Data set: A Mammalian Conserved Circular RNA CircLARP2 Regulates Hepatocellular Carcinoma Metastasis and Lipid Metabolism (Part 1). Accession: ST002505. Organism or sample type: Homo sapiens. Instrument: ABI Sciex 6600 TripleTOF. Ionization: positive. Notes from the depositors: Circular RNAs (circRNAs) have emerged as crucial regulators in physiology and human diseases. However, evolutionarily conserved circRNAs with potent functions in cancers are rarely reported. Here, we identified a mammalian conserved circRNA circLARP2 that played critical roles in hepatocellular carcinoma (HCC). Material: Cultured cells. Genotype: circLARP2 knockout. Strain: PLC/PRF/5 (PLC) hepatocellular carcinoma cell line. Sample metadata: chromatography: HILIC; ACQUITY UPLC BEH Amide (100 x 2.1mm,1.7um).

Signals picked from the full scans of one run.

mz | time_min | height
217.107 | 2.52 | 2.7e3
522.352 | 2.53 | 1.4e4
175.085 | 2.53 | 3.9e3
218.210 | 2.53 | 2.4e3
130.063 | 2.55 | 4.0e3
389.112 | 2.56 | 8.5e3
405.087 | 2.56 | 3.1e3
134.061 | 2.56 | 2.6e3
496.337 | 2.57 | 1.3e4
170.081 | 2.57 | 1.1e4
114.036 | 2.57 | 6.1e3
529.354 | 2.57 | 4.3e3
307.110 | 2.57 | 4.2e3
134.058 | 2.57 | 2.5e3
152.070 | 2.58 | 6.9e3
380.161 | 2.58 | 5.2e3
776.575 | 2.58 | 5.0e3
198.051 | 2.58 | 3.7e3
373.060 | 2.59 | 2.1e4
174.184 | 2.59 | 7.3e3
676.452 | 2.61 | 1.3e4
678.465 | 2.61 | 6.3e3
379.066 | 2.61 | 3.2e3
218.090 | 2.61 | 2.6e3
470.156 | 2.61 | 2.6e3
698.431 | 2.62 | 3.7e3
274.138 | 2.62 | 2.7e3
362.324 | 2.63 | 4.6e3
636.454 | 2.63 | 3.0e3
672.418 | 2.64 | 1.5e4
688.390 | 2.64 | 4.3e3
113.034 | 2.66 | 1.6e4
648.419 | 2.66 | 4.0e3
518.316 | 2.66 | 3.9e3
445.283 | 2.66 | 2.5e3
331.105 | 2.67 | 2.6e3
245.074 | 2.67 | 2.3e3
725.553 | 2.68 | 2.1e4
189.072 | 2.68 | 4.3e3
145.075 | 2.68 | 4.1e3
